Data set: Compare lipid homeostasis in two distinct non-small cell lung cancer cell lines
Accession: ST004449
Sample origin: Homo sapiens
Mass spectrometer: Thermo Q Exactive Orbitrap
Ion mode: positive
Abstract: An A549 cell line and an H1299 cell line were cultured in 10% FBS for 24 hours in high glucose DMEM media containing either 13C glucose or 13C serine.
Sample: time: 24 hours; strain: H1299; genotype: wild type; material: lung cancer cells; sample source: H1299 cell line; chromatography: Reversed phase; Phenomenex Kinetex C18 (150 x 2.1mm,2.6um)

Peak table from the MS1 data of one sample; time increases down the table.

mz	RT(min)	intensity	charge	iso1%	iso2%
460.2940	6.03	8.1e5	1	20	4
424.3632	6.03	8.1e5	1	22	-
380.3370	6.03	7.9e5	1	22	-
504.3202	6.03	4.9e5	1	23	-
363.3105	6.03	4.9e5	1	20	-
277.2374	6.06	8.3e5	1	15	24
509.3352	6.07	3.0e5	1	26	-
288.2533	6.08	8.6e5	1	16	-
365.1360	6.08	7.1e5	1	21	-
489.2985	6.08	7.0e5	1	22	4
364.2693	6.08	4.4e5	1	16	-
434.3112	6.08	4.2e5	1	20	-
343.1540	6.09	8.3e5	1	23	-
269.2475	6.09	3.5e5	1	16	-
647.3412	6.09	2.9e5	1	34	-
357.1471	6.11	1.4e6	1	17	-
669.3234	6.11	7.8e5	1	36	6
329.1537	6.11	5.9e5	1	24	-
691.3053	6.12	6.6e5	1	36	5
327.1744	6.12	6.1e5	1	25	-
708.4897	6.13	5.8e5	1	42	9
297.2425	6.15	2.7e5	1	19	-
413.2300	6.16	4.1e5	1	21	-
440.2678	6.17	8.5e5	1	20	4
664.4634	6.17	8.2e5	1	33	8
299.2691	6.17	3.1e5	1	16	-
283.2631	6.17	2.7e5	1	17	-
445.2231	6.17	2.6e5	1	20	-
304.2897	6.20	1.0e6	1	18	-
293.2085	6.20	2.4e5	1	16	-
586.3013	6.21	1.3e6	1	25	5
564.3194	6.21	8.7e5	1	24	-
620.4370	6.22	8.6e5	1	33	8
321.2399	6.22	4.8e5	1	20	-
291.2529	6.22	4.6e5	1	20	-
511.2804	6.23	1.3e6	1	23	3
533.2624	6.24	2.9e5	1	18	-
546.3740	6.24	2.7e5	2	65	-
355.2243	6.26	2.3e6	1	17	1
524.3610	6.26	2.5e5	2	72	-
576.4106	6.27	8.9e5	1	29	5
289.1538	6.29	9.8e5	1	12	-
421.2323	6.29	8.1e5	1	19	-
299.1616	6.29	4.8e5	1	14	-
502.3479	6.29	3.0e5	2	54	-
298.3468	6.29	1.5e6	1	22	2
354.2308	6.29	6.6e5	-	-	-
259.1541	6.31	1.9e6	1	13	-
383.2039	6.31	1.4e6	1	19	-
506.3112	6.31	5.2e5	1	29	-
251.1431	6.32	5.8e5	1	21	7
378.2485	6.32	5.1e5	1	19	-
412.1518	6.32	3.0e5	1	22	-
390.1699	6.33	1.3e6	1	26	5
532.3845	6.33	8.9e5	1	28	-
299.2580	6.33	5.8e5	1	21	-
480.3349	6.33	3.4e5	2	51	-
498.2851	6.34	1.8e6	1	21	3
476.3032	6.34	1.6e6	1	22	3
440.2819	6.34	1.4e6	1	23	3
313.1433	6.34	1.3e6	1	21	-
304.2894	6.34	1.1e6	1	20	-
335.1252	6.34	6.1e5	1	23	-
520.2671	6.34	3.1e5	1	25	-
468.3085	6.34	3.0e5	1	25	-
259.1905	6.35	4.9e5	-	-	-
339.1576	6.36	3.8e5	1	13	-
280.1624	6.37	9.0e5	-	-	-
271.1903	6.37	3.7e5	1	18	-
488.3582	6.39	6.8e5	1	25	4
393.3085	6.40	9.8e5	1	21	4
624.3873	6.40	4.1e5	1	34	-
335.2791	6.40	2.4e5	1	20	-
273.1849	6.41	2.3e6	1	20	2
268.2636	6.42	1.3e6	1	19	-
313.1587	6.42	1.0e6	1	24	-
281.2475	6.43	5.1e5	-	-	-
596.3561	6.44	7.5e5	1	30	5
719.3366	6.44	5.3e5	1	40	7
371.1635	6.45	1.2e6	1	19	4
697.3546	6.45	6.2e5	1	35	6
444.3320	6.46	6.3e5	1	23	-
291.2530	6.49	1.4e6	1	17	-
308.2795	6.49	3.6e5	1	17	-
295.1483	6.49	1.2e6	1	25	3
331.1693	6.49	8.7e5	1	23	-
610.3717	6.50	1.2e6	1	31	6
353.1511	6.50	7.2e5	1	26	-
305.2475	6.50	4.6e5	1	21	-
638.4030	6.50	2.7e5	1	33	-
468.3085	6.51	6.6e5	1	23	7
361.2372	6.51	5.0e5	1	26	-
369.1827	6.51	2.5e5	1	24	-
400.3057	6.53	4.1e5	1	22	-
367.1669	6.55	6.8e5	1	22	-
299.2004	6.55	2.6e5	-	-	-
722.5052	6.56	6.5e5	1	37	-
494.3241	6.57	7.0e5	1	26	9
497.3342	6.58	4.5e5	1	36	-
436.3267	6.58	3.5e5	1	24	-
269.2085	6.58	2.9e5	1	14	-
624.3872	6.59	8.1e5	1	31	7
586.3164	6.59	2.7e5	1	41	-
678.4789	6.60	8.2e5	1	37	10
356.2793	6.61	3.7e5	1	20	-
276.2897	6.62	2.7e5	1	18	-
524.2985	6.65	5.9e5	1	28	8
401.2685	6.65	3.3e5	1	25	-
634.4528	6.66	1.1e6	1	34	7
652.4188	6.66	4.0e5	1	37	10
312.2533	6.69	3.4e5	1	19	-
538.3563	6.69	2.5e5	1	33	-
594.4002	6.69	2.5e5	1	33	-
638.4030	6.70	5.0e5	1	32	8
377.2276	6.70	4.7e5	2	35	-
500.2774	6.72	3.0e5	1	25	-
303.2894	6.73	3.7e5	1	20	-
329.3164	6.74	2.3e6	1	21	2
590.4266	6.74	1.1e6	1	32	7
281.2476	6.74	3.3e5	1	16	-
487.3557	6.75	1.9e6	1	24	-
496.4208	6.75	2.8e5	1	29	-
509.3376	6.75	2.8e5	1	29	-
497.3342	6.76	5.7e5	1	28	10
452.3945	6.76	3.9e5	1	21	-
364.3421	6.76	4.6e5	1	20	-
347.3155	6.76	3.6e5	1	22	-
732.5471	6.76	2.5e5	1	45	12
369.1251	6.77	4.1e5	1	22	-
488.3254	6.77	4.1e5	1	25	-
408.3683	6.77	3.5e5	1	23	-
444.2990	6.77	2.7e5	1	18	-
494.3242	6.78	1.1e6	1	23	7
345.1849	6.78	3.0e5	1	26	-
332.3221	6.80	9.8e5	1	23	-
473.3237	6.80	4.1e5	1	25	-
614.3324	6.80	3.0e5	1	25	-
546.4002	6.81	7.8e5	1	31	6
524.2984	6.81	6.4e5	1	25	8
363.1963	6.82	2.4e6	1	19	4
316.2304	6.82	3.8e5	1	20	-
688.5206	6.82	3.7e5	1	36	9
416.3523	6.82	3.1e5	1	30	-
725.3858	6.82	2.6e5	1	37	-
652.4186	6.83	1.6e6	1	34	7
517.3298	6.83	1.2e6	1	23	4
539.3116	6.83	2.5e5	1	27	-
385.1783	6.83	9.9e5	-	-	-
329.1595	6.84	1.7e6	1	17	-
445.3085	6.84	1.1e6	1	20	-
361.2220	6.84	7.9e5	1	20	-
273.0968	6.84	2.8e5	1	12	-
329.2110	6.85	1.0e6	1	22	3
425.2144	6.85	5.5e5	1	22	-
361.2371	6.86	3.3e5	-	-	-
297.1638	6.87	1.3e6	1	24	3
644.4946	6.87	4.9e5	1	36	8
502.3739	6.88	5.2e5	1	27	6
313.1586	6.89	2.7e5	1	25	-
523.3500	6.90	3.4e5	1	26	-
520.3400	6.91	7.2e5	1	29	6
544.3399	6.93	1.5e6	1	31	6
547.3499	6.93	5.0e5	1	27	-
600.4682	6.95	6.8e5	1	30	7
486.3496	6.95	6.3e5	-	-	-
526.3162	6.95	5.5e5	1	18	-
568.3397	6.95	4.3e5	1	33	-
482.3244	6.95	3.7e5	1	27	-
458.3475	6.96	3.7e5	1	27	-
525.3113	6.96	2.5e5	-	-	-
332.3209	6.97	1.8e6	1	22	-
636.3143	6.97	4.0e5	1	34	10
614.3324	6.98	2.3e6	1	27	5
592.3505	6.98	1.8e6	1	26	5
688.4160	6.98	1.1e6	1	37	10
305.2685	6.98	6.2e5	1	16	-
556.3293	6.98	2.7e5	1	33	-
301.2161	7.00	2.9e5	1	19	-
556.4419	7.01	7.5e5	1	30	-
516.3237	7.02	3.3e5	-	-	-
502.2929	7.03	2.2e6	1	25	5
539.3117	7.03	2.0e6	1	23	4
326.3781	7.03	1.9e6	1	25	3
311.1793	7.03	1.3e6	1	27	3
306.3274	7.03	6.2e5	-	-	-
505.3029	7.03	6.0e5	1	24	8
526.2929	7.03	5.0e5	1	31	8
524.2748	7.03	4.1e5	1	29	-
561.2936	7.03	3.7e5	1	24	-
499.3190	7.03	3.0e5	1	29	-
467.2905	7.04	1.3e6	1	18	3
329.3155	7.04	9.7e5	1	19	-
288.3168	7.04	5.0e5	-	-	-
529.3029	7.04	3.7e5	1	26	-
281.2476	7.04	2.7e5	1	19	-
300.2896	7.06	2.0e6	1	19	2
282.2792	7.06	1.8e6	1	19	2
322.2715	7.06	2.7e5	1	20	-
299.2005	7.07	1.0e6	1	19	-
568.3398	7.09	1.1e6	1	29	-
261.2424	7.09	5.7e5	1	15	-
311.2942	7.09	3.2e5	1	21	-
520.3399	7.10	1.0e6	1	30	6
512.4158	7.10	9.1e5	1	25	5
382.2621	7.10	8.5e5	1	17	6
523.3499	7.10	3.5e5	1	24	-
484.3633	7.10	2.7e5	1	31	-
571.3498	7.10	2.5e5	1	26	-
544.3400	7.11	2.1e6	1	29	6
547.3498	7.11	3.9e5	1	23	-
566.3218	7.11	3.5e5	1	31	-
272.2583	7.12	2.4e5	1	13	-
468.3133	7.14	2.5e6	1	25	4
332.3208	7.14	1.9e6	1	21	2
548.2983	7.14	6.7e5	1	24	6
417.3362	7.16	3.9e5	1	27	-
405.3148	7.17	3.9e5	2	54	-
475.3394	7.17	3.4e5	1	31	-
468.3894	7.17	8.6e5	1	28	4
548.2749	7.18	3.0e5	1	26	-
526.2933	7.19	1.4e6	1	26	6
529.3029	7.19	1.1e6	1	20	-
371.1013	7.19	9.0e5	-	-	-
570.3554	7.19	2.7e5	1	27	-
527.2850	7.19	2.5e5	1	18	-
505.3028	7.20	1.3e6	1	21	4
524.2749	7.20	8.2e5	1	25	-
402.3577	7.20	7.1e5	1	23	-
463.1305	7.20	4.2e5	1	28	18
445.1199	7.20	3.2e5	1	29	24
311.1792	7.21	1.3e6	1	27	3
508.3799	7.21	3.9e5	-	-	-
499.3499	7.22	1.2e6	1	27	11
518.3220	7.22	5.3e5	1	26	-
507.3767	7.22	5.2e5	-	-	-
506.3733	7.22	3.9e5	-	-	-
511.3900	7.22	3.7e5	1	36	-
504.3663	7.22	3.4e5	-	-	-
400.3421	7.22	3.2e5	1	25	-
508.3398	7.22	2.9e5	1	25	-
509.3833	7.23	5.7e5	1	53	-
505.3697	7.23	3.5e5	-	-	-
308.3432	7.24	6.5e5	-	-	-
291.3387	7.24	3.5e5	1	20	-
333.2787	7.24	3.3e5	1	20	-
331.3311	7.24	1.2e6	1	6	-
284.3311	7.25	5.3e5	1	23	-
447.3469	7.25	3.3e5	1	28	-
407.2790	7.25	3.0e5	1	24	-
302.3054	7.26	3.6e5	1	18	-
287.2369	7.26	3.5e5	1	18	-
405.2636	7.27	8.2e5	1	25	-
424.3632	7.27	7.8e5	1	24	-
348.2744	7.27	6.1e5	1	18	-
315.1743	7.27	5.9e5	1	25	-
422.2900	7.27	3.7e5	1	27	-
427.2455	7.27	2.8e5	1	25	-
330.2461	7.28	1.5e6	1	24	5
546.3557	7.29	4.0e5	1	28	9
402.3215	7.30	5.3e5	1	20	-
452.3218	7.35	2.7e5	-	-	-
421.3400	7.35	2.7e5	1	22	-
399.3581	7.36	1.5e6	1	23	3
594.3767	7.36	3.4e5	1	32	-
694.4657	7.37	4.4e5	1	37	9
638.4031	7.37	3.8e5	1	36	8
323.1754	7.38	1.7e6	1	21	-
380.3370	7.38	4.5e5	1	16	-
570.3557	7.38	7.3e5	1	34	9
363.3105	7.38	4.9e5	1	18	-
311.1794	7.42	1.9e6	1	25	3
258.2792	7.42	4.3e5	1	17	-
491.2924	7.42	3.7e5	1	29	-
289.2737	7.42	3.0e5	-	-	-
507.3767	7.45	1.6e6	-	-	-
509.3834	7.45	1.6e6	1	50	-
506.3734	7.45	1.3e6	-	-	-
508.3801	7.45	1.3e6	-	-	-
511.3901	7.45	1.1e6	1	31	-
505.3699	7.45	1.1e6	-	-	-
504.3665	7.45	9.9e5	-	-	-
411.2870	7.45	7.0e5	1	41	-
521.3319	7.45	6.6e5	1	30	13
502.3598	7.45	6.0e5	-	-	-
503.3631	7.45	5.7e5	-	-	-
513.3968	7.45	4.9e5	1	17	24
583.3243	7.45	4.2e5	1	28	15
534.2956	7.45	2.9e5	1	30	-
586.3342	7.45	2.6e5	1	33	-
390.1699	7.45	4.5e5	1	27	-
531.3653	7.45	3.2e5	1	49	-
529.3585	7.45	2.9e5	-	-	-
530.3619	7.45	2.4e5	-	-	-
372.1593	7.46	5.9e5	1	24	-
526.3141	7.48	1.1e6	1	27	23
546.3554	7.48	8.0e5	1	28	16
547.3476	7.48	5.2e5	1	24	15
531.3186	7.48	3.0e5	1	29	21
548.2960	7.48	2.7e5	1	26	12
535.3990	7.48	2.6e5	-	-	-
544.3376	7.49	1.2e6	1	27	9
532.3891	7.49	2.6e5	-	-	-
417.3364	7.51	9.8e5	1	30	-
319.2842	7.51	7.6e5	1	18	-
356.2617	7.51	3.3e5	1	26	-
336.3108	7.51	3.2e5	1	22	-
457.3288	7.52	5.0e5	1	28	-
454.2928	7.55	8.2e5	1	20	5
285.2423	7.55	2.4e5	1	17	-
482.4051	7.56	2.5e5	1	28	-
336.3260	7.57	4.2e5	1	26	-
289.2013	7.57	3.6e5	-	-	-
346.2739	7.58	3.7e5	1	25	-
480.3085	7.58	1.2e6	1	33	8
353.1301	7.58	6.3e5	1	26	7
251.0468	7.58	4.2e5	1	11	-
502.2905	7.58	2.8e5	1	29	-
483.3185	7.58	2.5e5	1	26	20
297.1637	7.58	2.4e5	1	28	15
434.3112	7.59	7.8e5	1	20	-
492.3237	7.59	3.3e5	1	31	-
402.3214	7.59	2.5e5	-	-	-
475.2972	7.60	7.6e5	1	29	6
403.3205	7.62	5.0e5	1	28	-
323.1753	7.62	3.5e5	1	23	-
464.3583	7.63	3.4e5	1	23	-
275.2582	7.64	1.1e6	1	17	-
297.2399	7.64	3.5e5	1	15	-
329.1938	7.65	3.0e5	-	-	-
438.3789	7.65	2.6e5	1	22	-
636.4238	7.68	2.6e5	1	38	-
360.3525	7.70	3.5e5	1	23	-
533.3924	7.70	3.4e5	-	-	-
537.4057	7.70	3.3e5	1	44	-
536.4025	7.70	2.5e5	-	-	-
544.3376	7.71	2.1e6	1	28	11
547.3476	7.71	1.0e6	1	26	17
535.3991	7.71	3.9e5	-	-	-
534.3957	7.72	2.9e5	-	-	-
532.3890	7.72	2.8e5	-	-	-
482.4052	7.72	2.5e5	-	-	-
537.3689	7.72	5.5e5	1	26	-
327.2530	7.74	5.8e5	1	21	-
545.3609	7.74	4.0e5	1	22	-
680.4500	7.74	3.2e5	1	36	10
351.2067	7.75	4.9e5	1	21	-
389.2686	7.75	4.1e5	-	-	-
411.3581	7.75	3.3e5	1	24	8
638.4396	7.76	6.3e5	1	30	-
307.2119	7.76	5.2e5	-	-	-
421.3313	7.77	3.2e5	-	-	-
433.3312	7.79	2.0e6	1	27	-
473.3246	7.79	7.0e5	1	28	-
415.3209	7.79	3.6e5	1	25	-
329.1939	7.79	2.7e5	-	-	-
483.3186	7.80	6.8e5	1	24	17
502.2906	7.81	5.8e5	1	23	8
473.3398	7.84	2.1e6	1	24	3
495.3216	7.84	4.9e5	1	25	-
434.3112	7.86	6.3e5	1	23	-
365.2661	7.86	2.8e5	1	24	-
653.4492	7.86	2.5e5	1	46	36
362.2113	7.87	2.0e6	1	26	3
650.4393	7.87	1.4e6	1	32	10
384.1933	7.87	7.9e5	1	26	-
360.3520	7.90	6.9e5	1	24	-
330.3365	7.90	4.4e5	1	25	-
672.5257	7.90	2.5e5	1	38	-
694.4654	7.91	1.0e6	1	38	11
434.3391	7.91	3.3e5	-	-	-
642.3639	7.92	1.3e6	1	28	6
664.3457	7.92	3.0e5	1	34	-
572.3709	7.92	2.4e5	1	30	15
620.3818	7.93	8.8e5	1	31	7
399.3257	7.93	2.1e6	1	29	5
435.3467	7.93	1.2e6	1	28	-
381.3150	7.93	5.2e5	1	28	-
473.3027	7.93	4.8e5	1	32	-
369.2999	7.93	3.4e5	1	24	-
477.3937	7.94	3.2e5	1	33	-
480.3448	7.95	9.4e5	1	24	-
674.4838	7.96	4.5e5	1	52	15
679.4392	7.96	3.2e5	1	46	20
567.3428	7.97	9.0e5	1	25	6
405.2634	7.97	7.1e5	1	30	-
514.3810	7.98	1.2e6	-	-	-
485.3704	7.98	4.2e5	1	24	9
595.3274	7.98	2.6e5	1	25	31
589.3248	7.98	2.4e5	1	28	-
510.3560	7.99	8.2e5	1	27	5
482.3606	7.99	8.0e5	1	25	9
485.2897	7.99	4.8e5	1	33	7
553.3426	7.99	4.1e5	-	-	-
628.4994	7.99	3.4e5	1	33	13
389.2685	8.00	1.7e6	1	26	2
502.3164	8.00	2.5e5	1	36	-
429.2610	8.00	2.5e5	1	33	-
530.3241	8.03	4.2e5	-	-	-
410.2934	8.04	6.0e5	1	21	5
333.3127	8.04	2.7e5	-	-	-
